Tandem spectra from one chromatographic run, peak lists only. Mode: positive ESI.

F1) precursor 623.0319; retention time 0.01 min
pk 125.9638 4.16
pk 289.9300 6.05
pk 291.9268 3.69
pk 331.9443 11.47
pk 351.9530 7.68
pk 353.9430 3.58
pk 393.9635 19.19
pk 413.9707 11.82
pk 415.9661 14.00
pk 455.9833 16.54
pk 457.9792 4.48
pk 475.9916 18.77
pk 477.9851 28.56
pk 478.9873 3.61
pk 540.0044 79.09
pk 541.0062 8.00
pk 558.0144 26.86
pk 559.0173 3.53
pk 623.0308 100.00

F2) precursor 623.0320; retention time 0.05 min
pk 289.9317 3.65
pk 329.9474 3.49
pk 331.9424 9.32
pk 351.9508 5.18
pk 393.9640 13.19
pk 413.9699 7.97
pk 415.9660 10.56
pk 455.9829 13.53
pk 457.9797 4.13
pk 475.9907 15.07
pk 477.9858 24.62
pk 540.0046 72.18
pk 541.0070 8.28
pk 558.0165 23.73
pk 623.0317 100.00

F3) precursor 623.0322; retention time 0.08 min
pk 289.9304 4.80
pk 331.9440 8.81
pk 351.9504 7.06
pk 353.9443 3.79
pk 393.9636 15.16
pk 413.9707 9.00
pk 415.9676 11.58
pk 455.9823 16.07
pk 457.9767 4.27
pk 475.9898 15.47
pk 477.9852 32.77
pk 540.0036 78.33
pk 541.0079 10.60
pk 558.0149 26.34
pk 623.0325 100.00

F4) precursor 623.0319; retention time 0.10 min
pk 289.9302 6.11
pk 331.9436 10.88
pk 351.9492 6.38
pk 353.9463 4.93
pk 393.9633 20.34
pk 413.9691 11.63
pk 415.9663 12.96
pk 455.9819 15.73
pk 457.9806 4.75
pk 475.9904 17.95
pk 477.9849 33.31
pk 540.0035 83.84
pk 541.0051 9.69
pk 558.0144 26.50
pk 623.0316 100.00

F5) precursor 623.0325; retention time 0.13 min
pk 331.9434 9.52
pk 351.9504 7.20
pk 373.9570 4.32
pk 393.9636 16.79
pk 413.9712 11.30
pk 415.9676 11.54
pk 455.9837 13.36
pk 457.9786 5.14
pk 475.9892 16.49
pk 477.9851 29.31
pk 540.0040 78.23
pk 541.0068 10.77
pk 558.0166 25.50
pk 623.0323 100.00

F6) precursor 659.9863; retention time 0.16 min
pk 286.8831 2.38
pk 323.1815 3.10
pk 325.2006 6.09
pk 326.2066 4.95
pk 327.2181 2.96
pk 339.1816 40.41
pk 340.1864 15.81
pk 341.1974 100.00
pk 342.2041 19.97
pk 343.1810 6.48
pk 343.2132 17.30
pk 344.2176 3.26
pk 345.2293 5.73
pk 353.1990 3.91
pk 355.1432 2.70
pk 355.1805 17.96
pk 356.1809 2.51
pk 357.1915 16.30
pk 358.1993 9.74
pk 359.2180 4.69
pk 472.9018 2.70
pk 516.8323 2.38

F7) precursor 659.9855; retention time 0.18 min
pk 325.2019 6.66
pk 327.2165 6.80
pk 339.1827 46.90
pk 340.1878 21.15
pk 341.1983 100.00
pk 342.2018 31.62
pk 343.1797 4.20
pk 343.2144 21.97
pk 344.2185 8.76
pk 345.2329 6.05
pk 353.1917 4.17
pk 354.1976 3.31
pk 355.1775 16.85
pk 356.1853 7.69
pk 356.2423 3.52
pk 357.1514 3.20
pk 357.1918 20.15
pk 358.1967 5.63
pk 359.2098 7.44
pk 494.7830 2.74
pk 496.8342 2.81
pk 530.4266 2.99

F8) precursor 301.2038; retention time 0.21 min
pk 108.9321 7.12
pk 126.9448 7.57
pk 138.9462 10.83
pk 144.9572 5.57
pk 154.9434 17.00
pk 162.9707 15.75
pk 164.9694 6.02
pk 172.9558 15.09
pk 182.9411 50.68
pk 183.9423 12.03
pk 184.9399 12.38
pk 189.9837 5.17
pk 190.9682 33.08
pk 191.9695 8.32
pk 192.9668 8.22
pk 200.9531 45.92
pk 201.9548 12.02
pk 202.9518 12.23
pk 218.9655 100.00
pk 219.9669 23.97
pk 220.9637 21.01
pk 232.9940 5.52

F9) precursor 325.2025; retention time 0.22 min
pk 138.9488 18.12
pk 144.9584 9.28
pk 154.9431 11.90
pk 162.9683 9.03
pk 172.9570 11.51
pk 182.9406 50.10
pk 183.9393 12.62
pk 184.9385 13.01
pk 190.9688 38.62
pk 192.9683 12.19
pk 200.9535 61.57
pk 201.9557 16.71
pk 202.9508 7.53
pk 218.9652 100.00
pk 219.9659 12.38
pk 220.9645 14.33
pk 222.9222 8.11
pk 230.9528 9.76
pk 240.9372 16.76
pk 248.9638 7.53
pk 258.9485 17.14
pk 299.9835 9.28

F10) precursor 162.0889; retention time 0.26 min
pk 60.0438 1.00
pk 60.9919 1.24
pk 70.9742 0.53
pk 84.9922 0.68
pk 86.0262 1.05
pk 86.0607 0.93
pk 88.0440 1.26
pk 96.0506 0.71
pk 100.0429 1.03
pk 101.0278 2.22
pk 102.0601 21.85
pk 103.0074 2.93
pk 103.0629 0.96
pk 104.0123 0.76
pk 114.0631 0.76
pk 115.0337 1.51
pk 116.0765 6.27
pk 128.0779 0.66
pk 130.0592 1.46
pk 146.0566 0.62
pk 160.0704 1.01
pk 162.0891 100.00

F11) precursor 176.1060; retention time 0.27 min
pk 72.0443 2.80
pk 75.0100 4.45
pk 82.0305 10.97
pk 83.0379 14.64
pk 84.0462 4.68
pk 84.9939 28.61
pk 87.0107 4.24
pk 87.0334 3.93
pk 92.8670 3.06
pk 98.0644 12.99
pk 114.0618 31.91
pk 115.0625 4.17
pk 117.0268 8.19
pk 126.0281 3.41
pk 127.0354 16.08
pk 128.0791 26.34
pk 129.0813 2.87
pk 142.0591 9.89
pk 144.0770 2.97
pk 174.0006 4.80
pk 174.0904 100.00
pk 176.1057 30.91

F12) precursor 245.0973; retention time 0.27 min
pk 110.0304 4.48
pk 118.0936 6.99
pk 136.0374 5.56
pk 137.0448 31.13
pk 138.0515 5.50
pk 150.0538 20.21
pk 151.0605 10.71
pk 153.0423 6.28
pk 155.0569 8.49
pk 163.0636 4.86
pk 168.0671 6.53
pk 183.0551 6.38
pk 184.0628 20.39
pk 185.0702 7.24
pk 186.0786 100.00
pk 187.0816 7.79
pk 198.0603 5.61
pk 199.0520 7.10
pk 199.0867 6.55
pk 209.0740 8.79
pk 230.0730 31.32
pk 245.0977 45.58

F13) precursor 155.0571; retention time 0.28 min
pk 68.0120 4.43
pk 95.0279 20.94
pk 109.0456 100.00
pk 110.0531 58.25
pk 111.0587 7.97
pk 137.0444 8.40
pk 155.0567 39.28

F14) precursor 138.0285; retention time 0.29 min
pk 65.0002 7.31
pk 66.0068 1.22
pk 67.0155 2.15
pk 77.9981 17.05
pk 78.9862 1.46
pk 79.0057 8.86
pk 80.0140 3.26
pk 92.0164 48.90
pk 93.0237 16.89
pk 93.9976 1.33
pk 94.0325 54.35
pk 95.0362 4.71
pk 96.0122 13.62
pk 110.0045 3.09
pk 110.0294 19.71
pk 125.0184 2.26
pk 136.0137 4.55
pk 138.0285 100.00

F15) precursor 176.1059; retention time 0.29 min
pk 75.0099 8.02
pk 83.0386 13.60
pk 84.9938 29.86
pk 86.0238 9.17
pk 88.0434 23.75
pk 92.8674 10.54
pk 98.0643 24.52
pk 105.0371 8.71
pk 114.0619 56.74
pk 115.0648 13.75
pk 117.0258 16.35
pk 128.0784 7.10
pk 131.0388 8.94
pk 132.0119 7.18
pk 132.0518 8.25
pk 142.0592 18.57
pk 145.0373 8.17
pk 157.0527 10.85
pk 158.0605 9.78
pk 159.0604 6.87
pk 174.0913 100.00
pk 176.1045 40.48

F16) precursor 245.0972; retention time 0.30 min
pk 110.0284 5.49
pk 118.0932 5.22
pk 137.0448 29.47
pk 138.0306 8.45
pk 138.0517 6.55
pk 150.0536 17.15
pk 151.0598 5.41
pk 153.0408 6.00
pk 155.0562 9.31
pk 163.0641 5.43
pk 168.0662 5.32
pk 183.0556 8.33
pk 184.0632 21.95
pk 185.0695 4.82
pk 186.0786 100.00
pk 187.0810 6.70
pk 194.0488 4.94
pk 199.0527 6.45
pk 199.0896 6.55
pk 209.0739 7.86
pk 230.0727 21.92
pk 245.0968 51.07

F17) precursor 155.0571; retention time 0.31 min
pk 68.0120 4.55
pk 95.0277 23.06
pk 109.0455 100.00
pk 110.0530 64.89
pk 111.0594 8.28
pk 137.0446 12.16
pk 155.0572 46.14

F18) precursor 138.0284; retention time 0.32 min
pk 65.0017 2.65
pk 67.0177 1.67
pk 77.9976 14.72
pk 79.0059 8.57
pk 80.0126 3.41
pk 92.0161 45.68
pk 93.0230 16.72
pk 94.0089 2.00
pk 94.0322 55.03
pk 95.0277 2.11
pk 96.0118 10.85
pk 106.0330 2.61
pk 110.0051 1.72
pk 110.0298 13.90
pk 125.0195 4.02
pk 126.0212 1.90
pk 136.0080 3.55
pk 138.0287 100.00

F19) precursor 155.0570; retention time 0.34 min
pk 68.0123 4.76
pk 95.0278 18.73
pk 109.0457 100.00
pk 110.0532 64.36
pk 111.0595 8.34
pk 137.0442 9.25
pk 155.0570 42.29

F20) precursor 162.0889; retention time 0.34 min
pk 91.0214 3.59
pk 101.0292 4.98
pk 102.0608 10.71
pk 103.0069 3.23
pk 116.0764 6.65
pk 128.0354 3.54
pk 144.0591 7.30
pk 145.0390 3.06
pk 157.0098 3.94
pk 160.0690 4.15
pk 162.0893 100.00

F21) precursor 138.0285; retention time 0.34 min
pk 65.0014 4.04
pk 77.9980 17.66
pk 79.0065 6.05
pk 80.0127 2.19
pk 91.9952 2.87
pk 92.0169 33.98
pk 93.0234 15.93
pk 94.0326 61.67
pk 95.0366 6.76
pk 96.0140 4.82
pk 110.0306 9.94
pk 121.0595 2.22
pk 125.0190 3.95
pk 126.0217 2.38
pk 136.0118 2.47
pk 138.0283 100.00

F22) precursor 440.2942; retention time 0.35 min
pk 95.0173 10.81
pk 121.0349 4.99
pk 123.0523 4.69
pk 133.0380 4.09
pk 133.0740 4.90
pk 135.0539 5.26
pk 145.0742 4.16
pk 149.0717 4.66
pk 151.0505 8.73
pk 153.0657 7.95
pk 155.0621 4.31
pk 159.0554 5.22
pk 163.0499 4.46
pk 175.0891 4.58
pk 199.0908 4.62
pk 392.2396 5.62
pk 406.2207 4.57
pk 406.2532 11.10
pk 408.2693 5.44
pk 421.1743 5.02
pk 438.2794 100.00
pk 440.2941 96.53

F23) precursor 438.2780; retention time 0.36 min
pk 93.0368 4.38
pk 95.0164 11.87
pk 107.0550 4.03
pk 109.0344 4.28
pk 121.0726 4.22
pk 123.0516 4.82
pk 125.0308 4.09
pk 135.0538 5.96
pk 149.0343 6.45
pk 149.0700 4.89
pk 151.0522 4.03
pk 153.0660 12.83
pk 159.0924 4.31
pk 163.0518 4.66
pk 175.0900 4.03
pk 251.1095 4.83
pk 390.2185 7.39
pk 392.2339 5.15
pk 406.2545 7.60
pk 407.1991 5.44
pk 436.2625 25.66
pk 438.2801 100.00

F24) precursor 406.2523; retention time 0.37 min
pk 83.0144 12.40
pk 105.0388 20.56
pk 107.0540 13.45
pk 119.0565 12.35
pk 133.0743 18.29
pk 149.0701 19.10
pk 151.0503 20.09
pk 153.0660 14.73
pk 159.0584 14.56
pk 161.0728 19.51
pk 165.0274 15.49
pk 177.0697 14.44
pk 187.0919 16.02
pk 189.0678 13.16
pk 201.0676 13.45
pk 215.0447 16.08
pk 344.1723 19.97
pk 360.1739 30.93
pk 362.1885 17.94
pk 372.2151 15.38
pk 404.2365 27.25
pk 406.2513 100.00

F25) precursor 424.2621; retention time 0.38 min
pk 81.0355 36.98
pk 107.0563 36.33
pk 123.0509 44.89
pk 131.0582 38.16
pk 133.0745 39.61
pk 135.0537 35.66
pk 139.0499 44.08
pk 143.0581 35.01
pk 151.0493 43.03
pk 159.0560 38.83
pk 161.0728 36.06
pk 163.0885 33.05
pk 173.0724 46.07
pk 177.0674 37.24
pk 392.2331 40.29
pk 405.1814 54.09
pk 406.1967 50.94
pk 421.1777 34.34
pk 422.1816 47.90
pk 422.2460 100.00
pk 422.2812 75.40
pk 424.2642 91.87

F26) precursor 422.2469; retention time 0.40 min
pk 105.0412 24.11
pk 107.0551 34.66
pk 119.0556 22.60
pk 121.0360 24.97
pk 123.0158 34.66
pk 123.0520 21.64
pk 131.0583 40.17
pk 133.0388 22.93
pk 149.0720 24.76
pk 161.0706 25.84
pk 165.0685 30.26
pk 175.0533 23.36
pk 175.0895 25.62
pk 177.0704 23.68
pk 184.1095 23.05
pk 197.0768 22.07
pk 206.0965 22.82
pk 374.2276 35.96
pk 403.1673 22.72
pk 405.1846 41.11
pk 420.2296 48.76
pk 422.2526 100.00

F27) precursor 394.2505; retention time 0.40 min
pk 95.0162 48.86
pk 105.0393 75.79
pk 107.0552 52.77
pk 109.0349 50.16
pk 119.0564 47.23
pk 131.0582 48.37
pk 135.0524 64.55
pk 143.0605 48.70
pk 145.0748 59.77
pk 149.0724 59.61
pk 157.0766 79.59
pk 159.0930 48.70
pk 163.0506 58.31
pk 165.0670 60.80
pk 175.0531 66.02
pk 175.0885 58.96
pk 177.0702 56.35
pk 203.0870 45.74
pk 392.2072 80.56
pk 392.2304 74.32
pk 392.2748 100.00
pk 394.2492 98.70

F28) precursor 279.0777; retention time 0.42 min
pk 65.0008 2.40
pk 68.0126 2.88
pk 92.0162 28.39
pk 93.0225 3.84
pk 95.0276 4.54
pk 108.0138 65.43
pk 109.0164 4.50
pk 110.0286 2.88
pk 122.0423 10.02
pk 124.0584 100.00
pk 125.0449 3.04
pk 125.0611 5.09
pk 155.9869 51.66
pk 156.9888 2.17
pk 186.0119 45.97
pk 187.0143 2.17
pk 204.0245 56.54
pk 205.0257 3.16
pk 206.0234 2.61
pk 213.0945 27.32
pk 214.0985 2.61
pk 279.0784 18.47

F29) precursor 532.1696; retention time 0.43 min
pk 146.0350 8.79
pk 148.0265 3.53
pk 155.0570 6.78
pk 161.0717 3.29
pk 162.0313 36.06
pk 163.0370 4.87
pk 164.0474 100.00
pk 165.0511 7.03
pk 176.0485 19.14
pk 177.0553 12.92
pk 178.0619 3.31
pk 190.0298 5.22
pk 194.0607 4.19
pk 325.1093 23.43
pk 326.1087 3.98
pk 341.1042 7.50
pk 352.0716 4.13
pk 353.1040 10.15
pk 381.0997 27.03
pk 382.1073 6.84
pk 530.2750 4.05
pk 532.1698 5.63

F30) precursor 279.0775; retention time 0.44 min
pk 64.9999 2.43
pk 92.0166 29.96
pk 93.0219 3.16
pk 95.0281 4.47
pk 107.0296 2.67
pk 108.0141 58.40
pk 109.0169 3.10
pk 110.0304 3.16
pk 122.0425 8.05
pk 123.0499 3.20
pk 124.0587 100.00
pk 125.0433 2.89
pk 125.0624 4.10
pk 155.9868 42.16
pk 186.0124 31.69
pk 204.0243 42.63
pk 205.0276 2.41
pk 213.0947 18.21
pk 279.0778 12.21

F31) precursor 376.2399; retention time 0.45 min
pk 93.0379 38.65
pk 105.0392 41.77
pk 107.0184 34.30
pk 107.0554 47.92
pk 109.0338 37.13
pk 117.0404 34.03
pk 119.0564 77.69
pk 133.0752 48.49
pk 135.0172 44.90
pk 143.0596 50.49
pk 145.0750 41.87
pk 147.0548 84.23
pk 149.0716 48.29
pk 157.0766 48.39
pk 159.0932 39.50
pk 161.0717 36.11
pk 163.0527 43.02
pk 175.0537 55.86
pk 183.0976 51.71
pk 187.0911 34.30
pk 358.2286 40.92
pk 376.2415 100.00

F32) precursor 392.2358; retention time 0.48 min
pk 93.0364 48.85
pk 105.0398 56.09
pk 107.0545 44.95
pk 109.0346 58.44
pk 119.0573 57.53
pk 131.0568 61.03
pk 133.0734 49.50
pk 135.0521 39.80
pk 145.0751 69.83
pk 147.0540 43.29
pk 157.0749 51.19
pk 161.0722 51.30
pk 163.0495 40.70
pk 173.0724 43.29
pk 177.0685 48.09
pk 187.0898 43.15
pk 249.1311 100.00
pk 373.1614 43.29
pk 375.1683 55.44
pk 389.1823 42.75
pk 390.1879 92.93
pk 390.2555 86.01

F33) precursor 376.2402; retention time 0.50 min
pk 81.0355 34.35
pk 93.0361 26.66
pk 105.0388 41.46
pk 107.0559 31.30
pk 119.0566 70.80
pk 121.0722 28.00
pk 131.0586 45.63
pk 133.0371 34.84
pk 133.0736 31.88
pk 135.0905 35.08
pk 145.0764 27.32
pk 147.0547 100.00
pk 157.0771 31.62
pk 159.0929 35.99
pk 171.0937 31.62
pk 175.0528 74.76
pk 183.0953 29.10
pk 187.0906 42.48
pk 203.0878 26.54
pk 215.0875 28.74
pk 358.2314 29.76
pk 376.2411 95.90

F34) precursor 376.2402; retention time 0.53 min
pk 105.0382 63.62
pk 119.0571 62.26
pk 121.0365 30.10
pk 131.0569 53.71
pk 133.0388 33.33
pk 133.0733 41.55
pk 135.0896 39.38
pk 143.0598 30.52
pk 145.0762 41.14
pk 147.0554 71.29
pk 157.0783 40.04
pk 159.0556 45.85
pk 159.0931 29.52
pk 161.0726 61.62
pk 169.0785 38.48
pk 175.0537 60.55
pk 177.0686 34.40
pk 185.0752 32.35
pk 187.0904 32.59
pk 215.0879 35.74
pk 359.1735 69.38
pk 376.2409 100.00

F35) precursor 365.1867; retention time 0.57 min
pk 93.0379 51.90
pk 95.0167 51.81
pk 105.0392 54.05
pk 107.0550 53.42
pk 119.0569 100.00
pk 131.0579 41.99
pk 133.0740 70.65
pk 135.0536 82.32
pk 137.0330 47.44
pk 143.0574 67.14
pk 145.0755 64.11
pk 147.0545 50.39
pk 147.0926 50.29
pk 149.0702 64.79
pk 159.0557 63.28
pk 163.0508 54.25
pk 163.0881 45.09
pk 171.0940 46.19
pk 173.0739 69.92
pk 175.0882 48.36
pk 189.0711 56.35
pk 365.1844 45.51

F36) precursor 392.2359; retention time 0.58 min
pk 105.0394 12.14
pk 107.0538 12.65
pk 109.0340 12.50
pk 119.0564 24.51
pk 131.0585 14.11
pk 133.0369 12.11
pk 133.0745 14.78
pk 147.0545 25.51
pk 161.0367 12.04
pk 162.0432 16.55
pk 163.0518 14.22
pk 164.0229 15.25
pk 175.0523 22.91
pk 215.0881 17.91
pk 234.1312 13.83
pk 251.1093 20.21
pk 332.2128 25.37
pk 346.1920 100.00
pk 347.1953 17.91
pk 360.2099 12.10
pk 390.1900 16.39
pk 392.2327 17.53

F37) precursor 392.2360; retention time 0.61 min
pk 93.0367 9.99
pk 105.0382 11.02
pk 107.0545 13.67
pk 119.0565 24.30
pk 131.0587 12.49
pk 145.0750 9.90
pk 147.0548 24.15
pk 155.0613 10.04
pk 159.0932 13.04
pk 162.0436 16.77
pk 164.0250 13.09
pk 171.0946 10.72
pk 175.0520 15.75
pk 176.0614 12.49
pk 177.0682 9.99
pk 215.0880 10.46
pk 332.2115 25.29
pk 346.1921 100.00
pk 347.1956 16.72
pk 360.2090 13.18
pk 390.1870 17.30
pk 392.2322 17.25

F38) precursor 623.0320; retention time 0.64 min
pk 289.9330 5.32
pk 307.1406 4.05
pk 331.9449 11.67
pk 351.9516 6.04
pk 353.9466 3.70
pk 373.9553 4.73
pk 393.9655 15.97
pk 413.9714 7.70
pk 415.9657 12.24
pk 455.9817 15.52
pk 457.9779 5.92
pk 475.9888 16.74
pk 477.9857 32.68
pk 540.0045 86.03
pk 541.0067 8.36
pk 558.0147 24.82
pk 623.0325 100.00

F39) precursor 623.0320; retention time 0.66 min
pk 269.9232 4.32
pk 289.9307 5.08
pk 307.1394 4.32
pk 331.9426 8.05
pk 351.9486 5.34
pk 353.9457 5.36
pk 393.9636 17.01
pk 413.9693 11.40
pk 415.9658 10.82
pk 455.9833 12.23
pk 457.9804 4.17
pk 475.9896 16.28
pk 477.9850 32.36
pk 478.9828 3.89
pk 540.0035 86.11
pk 541.0081 9.35
pk 558.0157 31.05
pk 623.0322 100.00

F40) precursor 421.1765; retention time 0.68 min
pk 119.0571 20.03
pk 133.0739 32.62
pk 147.0557 14.42
pk 207.0845 14.64
pk 215.0441 51.07
pk 263.1107 27.49
pk 345.1928 23.12
pk 364.1842 27.64
pk 373.1915 22.41
pk 387.1723 21.13
pk 388.1865 28.64
pk 389.1899 24.58
pk 391.1683 15.95
pk 391.2023 59.81
pk 392.2059 14.99
pk 403.1664 26.27
pk 404.1721 14.45
pk 405.1854 15.34
pk 406.1981 100.00
pk 419.1620 35.77
pk 419.1953 25.46
pk 421.1768 64.06

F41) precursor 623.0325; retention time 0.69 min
pk 125.9640 4.01
pk 269.9238 3.75
pk 289.9320 6.26
pk 290.9164 4.51
pk 331.9438 10.64
pk 351.9506 6.85
pk 353.9495 4.07
pk 373.9572 4.05
pk 393.9636 18.47
pk 413.9706 11.59
pk 415.9667 11.52
pk 455.9821 19.33
pk 457.9750 4.35
pk 475.9879 19.90
pk 477.9859 29.67
pk 540.0040 86.92
pk 541.0058 10.10
pk 558.0161 27.88
pk 623.0322 100.00

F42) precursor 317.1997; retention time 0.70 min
pk 105.0388 87.11
pk 107.0544 75.78
pk 119.0573 58.15
pk 121.0726 50.63
pk 131.0581 56.54
pk 133.0733 81.40
pk 135.0530 40.04
pk 143.0598 57.18
pk 145.0759 100.00
pk 147.0923 39.16
pk 149.0707 38.87
pk 157.0781 70.80
pk 159.0931 72.95
pk 161.0719 55.86
pk 171.0956 66.60
pk 173.0753 41.65
pk 175.0893 64.75
pk 177.0688 38.65
pk 183.0943 41.94
pk 185.1108 47.12
pk 187.0897 42.38
pk 201.1078 38.16

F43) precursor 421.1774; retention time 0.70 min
pk 105.0405 13.35
pk 133.0739 14.01
pk 135.0531 15.64
pk 151.0503 13.45
pk 165.0672 14.37
pk 215.0415 22.34
pk 233.1006 19.90
pk 247.1183 15.12
pk 263.1122 17.05
pk 343.1792 16.80
pk 361.1854 14.27
pk 373.1555 14.51
pk 387.1688 20.91
pk 389.1849 100.00
pk 390.1960 13.85
pk 391.1980 38.53
pk 403.1651 27.51
pk 405.1815 26.34
pk 406.1966 51.86
pk 419.1644 18.48
pk 419.1955 43.31
pk 421.1765 89.01

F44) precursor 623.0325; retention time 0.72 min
pk 269.9236 3.87
pk 289.9308 5.40
pk 331.9442 6.91
pk 351.9499 6.69
pk 353.9481 3.59
pk 393.9635 14.81
pk 413.9698 7.46
pk 415.9664 10.90
pk 455.9823 13.60
pk 457.9788 5.01
pk 475.9902 19.34
pk 477.9852 31.05
pk 540.0036 71.88
pk 541.0058 6.16
pk 558.0166 25.84
pk 559.0190 4.07
pk 623.0313 100.00

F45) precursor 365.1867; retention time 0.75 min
pk 93.0363 50.00
pk 95.0536 53.66
pk 105.0386 70.90
pk 107.0543 57.08
pk 109.0342 59.52
pk 109.0719 44.14
pk 119.0562 100.00
pk 131.0585 52.29
pk 133.0732 95.36
pk 135.0533 78.12
pk 137.0341 47.80
pk 137.0699 64.06
pk 145.0751 44.56
pk 147.0548 80.81
pk 149.0707 81.69
pk 157.0762 50.88
pk 159.0941 56.35
pk 161.0727 72.61
pk 173.0731 67.87
pk 175.0535 49.02
pk 177.0681 49.44
pk 365.1844 74.90

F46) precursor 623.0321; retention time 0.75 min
pk 331.9411 7.15
pk 333.9381 3.90
pk 351.9492 5.64
pk 353.9465 3.77
pk 393.9635 14.79
pk 413.9711 11.00
pk 415.9662 10.78
pk 455.9836 12.86
pk 457.9796 5.78
pk 475.9893 13.47
pk 477.9849 27.19
pk 540.0035 79.71
pk 541.0073 9.00
pk 558.0147 24.10
pk 623.0312 100.00

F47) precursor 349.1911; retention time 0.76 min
pk 95.0155 47.59
pk 105.0395 92.13
pk 107.0543 76.60
pk 109.0349 74.33
pk 119.0570 79.50
pk 123.0520 59.29
pk 131.0580 72.09
pk 133.0738 77.52
pk 135.0535 100.00
pk 143.0599 50.11
pk 145.0760 76.95
pk 147.0566 81.91
pk 147.0911 78.87
pk 149.0706 87.45
pk 155.0602 54.04
pk 157.0773 66.38
pk 159.0562 75.18
pk 161.0723 80.35
pk 169.0780 62.20
pk 173.0747 74.26
pk 175.0890 51.03
pk 183.0941 50.85

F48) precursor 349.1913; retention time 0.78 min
pk 93.0369 51.13
pk 95.0175 45.49
pk 105.0393 64.10
pk 107.0542 85.90
pk 109.0345 48.71
pk 119.0564 78.69
pk 123.0521 58.54
pk 125.0672 46.33
pk 131.0585 77.96
pk 133.0740 92.10
pk 135.0540 100.00
pk 143.0590 64.42
pk 145.0752 85.66
pk 147.0550 50.40
pk 149.0708 92.51
pk 157.0773 46.17
pk 159.0563 52.70
pk 159.0932 62.45
pk 161.0703 71.15
pk 165.0661 54.79
pk 171.0940 54.43
pk 173.0741 54.23

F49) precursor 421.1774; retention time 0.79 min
pk 133.0731 12.84
pk 149.0308 13.73
pk 163.0477 14.99
pk 171.0951 15.06
pk 175.0530 13.73
pk 233.0979 23.85
pk 247.1111 16.96
pk 271.1179 13.22
pk 331.1437 14.55
pk 343.1449 14.61
pk 343.1747 25.05
pk 359.1738 23.41
pk 375.1332 13.54
pk 375.1730 21.25
pk 387.1685 56.80
pk 388.1774 14.36
pk 389.1851 39.16
pk 391.1993 21.57
pk 403.1648 31.64
pk 405.1816 19.55
pk 419.1951 67.13
pk 421.1768 100.00

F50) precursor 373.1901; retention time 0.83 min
pk 105.0388 2.46
pk 107.0519 2.38
pk 119.0196 1.86
pk 119.0574 2.79
pk 123.0538 2.28
pk 133.0352 1.49
pk 133.0726 3.27
pk 143.0595 2.72
pk 149.0690 1.63
pk 161.0697 3.34
pk 163.0515 1.64
pk 165.0934 2.67
pk 173.0755 2.41
pk 177.0664 3.34
pk 185.0770 1.75
pk 209.0758 1.76
pk 211.0909 1.57
pk 315.1467 2.15
pk 357.1598 2.14
pk 371.1353 1.75
pk 371.1736 13.24
pk 373.1893 100.00

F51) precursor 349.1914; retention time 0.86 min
pk 93.0378 55.62
pk 95.0163 63.62
pk 105.0391 99.02
pk 107.0542 53.08
pk 109.0350 55.96
pk 119.0562 74.85
pk 121.0360 41.94
pk 121.0724 48.51
pk 123.0510 48.19
pk 133.0742 48.14
pk 135.0532 67.82
pk 135.0887 42.63
pk 143.0586 44.36
pk 145.0747 100.00
pk 147.0553 63.09
pk 149.0705 73.10
pk 157.0782 85.06
pk 161.0724 96.29
pk 163.0878 54.30
pk 169.0779 41.82
pk 173.0741 48.95
pk 175.0899 68.65

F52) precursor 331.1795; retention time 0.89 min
pk 91.0218 38.53
pk 93.0372 55.37
pk 105.0395 56.54
pk 107.0552 43.36
pk 119.0563 64.06
pk 123.0508 35.08
pk 131.0580 61.18
pk 135.0526 75.24
pk 143.0592 52.25
pk 145.0748 100.00
pk 147.0555 60.79
pk 149.0712 80.08
pk 157.0772 37.35
pk 159.0555 43.82
pk 159.0936 62.99
pk 161.0728 44.14
pk 163.0511 53.27
pk 171.0946 40.55
pk 175.0907 61.33
pk 183.0939 45.00
pk 187.0903 47.12
pk 197.1123 34.77

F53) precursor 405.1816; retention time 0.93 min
pk 119.0589 8.09
pk 151.0105 8.79
pk 157.0791 7.68
pk 163.0524 10.35
pk 189.0673 13.64
pk 259.1157 20.28
pk 263.1092 10.38
pk 329.1677 7.87
pk 331.1375 7.57
pk 345.1574 7.98
pk 359.1729 14.69
pk 361.1855 8.84
pk 371.1706 10.07
pk 373.1510 10.93
pk 375.1715 9.46
pk 385.1567 9.54
pk 387.1718 26.54
pk 389.1859 13.90
pk 390.2089 24.89
pk 403.1695 34.18
pk 403.2018 100.00
pk 405.1806 88.28

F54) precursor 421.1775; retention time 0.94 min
pk 119.0550 17.66
pk 131.0581 17.74
pk 152.0438 16.28
pk 163.0482 25.54
pk 166.0616 36.77
pk 175.0897 15.75
pk 189.0680 16.05
pk 249.0925 17.05
pk 331.1377 16.89
pk 359.1391 20.10
pk 361.1576 17.58
pk 361.1905 25.54
pk 373.1888 15.91
pk 375.1656 17.81
pk 387.1717 55.71
pk 389.1830 65.14
pk 391.1989 23.78
pk 401.1853 15.21
pk 403.1689 25.07
pk 405.1809 31.81
pk 419.1952 100.00
pk 421.1780 81.25

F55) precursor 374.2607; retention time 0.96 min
pk 81.0347 3.39
pk 91.0198 4.65
pk 105.0386 5.66
pk 107.0557 4.90
pk 109.0353 3.89
pk 119.0565 4.41
pk 121.0716 3.80
pk 131.0571 4.14
pk 133.0739 4.80
pk 145.0766 5.93
pk 151.0862 3.58
pk 159.0568 3.23
pk 159.0942 3.23
pk 163.0517 6.59
pk 173.0733 6.68
pk 183.0972 4.75
pk 187.0908 4.72
pk 191.0843 3.22
pk 213.1093 5.22
pk 356.2468 8.69
pk 357.1567 4.59
pk 374.2607 100.00

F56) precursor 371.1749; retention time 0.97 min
pk 81.0345 8.65
pk 91.0204 8.33
pk 93.0375 15.22
pk 105.0388 12.26
pk 117.0422 8.01
pk 121.0720 10.50
pk 130.0507 8.89
pk 145.0756 15.69
pk 147.0923 8.33
pk 151.0518 9.21
pk 157.0774 18.19
pk 159.0566 12.63
pk 161.0723 12.87
pk 163.0504 9.53
pk 173.0734 15.41
pk 175.0924 12.12
pk 177.0658 9.07
pk 189.0700 9.44
pk 311.1877 8.80
pk 355.1782 13.38
pk 356.2522 8.89
pk 371.1741 100.00

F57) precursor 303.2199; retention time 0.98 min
pk 93.0364 51.51
pk 95.0172 39.77
pk 105.0391 54.98
pk 107.0542 60.21
pk 109.0347 35.40
pk 119.0564 100.00
pk 121.0723 32.98
pk 131.0583 47.53
pk 133.0741 56.35
pk 135.0897 53.52
pk 143.0598 34.03
pk 145.0755 71.04
pk 147.0929 35.57
pk 149.0692 43.82
pk 157.0770 55.47
pk 159.0930 56.59
pk 163.0883 35.64
pk 171.0956 34.69
pk 173.1110 55.52
pk 175.0903 66.11
pk 183.0939 43.58
pk 227.1610 44.87

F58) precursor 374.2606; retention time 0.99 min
pk 93.0354 5.73
pk 105.0376 9.65
pk 107.0556 5.96
pk 119.0561 7.45
pk 121.0722 10.83
pk 133.0732 10.63
pk 145.0754 12.45
pk 149.0720 6.72
pk 157.0769 9.75
pk 159.0563 6.99
pk 161.0730 7.35
pk 163.0513 7.40
pk 166.0627 5.58
pk 167.0646 5.51
pk 173.0738 14.55
pk 175.0888 9.09
pk 177.0686 5.81
pk 189.0688 7.23
pk 311.1901 5.26
pk 356.2465 7.45
pk 372.1772 13.61
pk 374.2593 100.00

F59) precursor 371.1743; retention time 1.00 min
pk 99.0141 7.37
pk 107.0538 6.91
pk 109.0682 9.09
pk 117.0409 6.06
pk 119.0568 9.84
pk 131.0588 12.96
pk 133.0744 13.06
pk 137.0681 7.40
pk 145.0767 6.97
pk 147.0554 7.20
pk 147.0910 6.06
pk 149.0684 11.83
pk 157.0775 6.45
pk 159.0566 7.46
pk 159.0917 8.89
pk 161.0723 8.80
pk 163.0540 6.09
pk 175.0888 6.68
pk 207.0887 6.22
pk 355.1792 10.23
pk 369.1935 7.30
pk 371.1752 100.00

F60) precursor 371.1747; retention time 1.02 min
pk 83.0144 4.77
pk 91.0206 4.74
pk 95.0154 3.98
pk 95.0521 5.26
pk 119.0571 5.29
pk 121.0758 3.85
pk 129.0404 3.98
pk 131.0590 6.02
pk 133.0372 4.71
pk 135.0545 11.53
pk 137.0327 4.59
pk 145.0765 10.12
pk 159.0584 7.28
pk 159.0935 9.27
pk 163.0508 4.56
pk 166.0607 4.86
pk 175.0888 6.97
pk 187.0906 7.00
pk 195.0960 5.38
pk 213.1090 4.07
pk 369.1937 8.01
pk 371.1736 100.00

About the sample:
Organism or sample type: Lobophytum sp.
Mass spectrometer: maXis
Study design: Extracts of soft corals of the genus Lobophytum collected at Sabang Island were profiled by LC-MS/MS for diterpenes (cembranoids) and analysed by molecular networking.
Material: soft coral extract
Study: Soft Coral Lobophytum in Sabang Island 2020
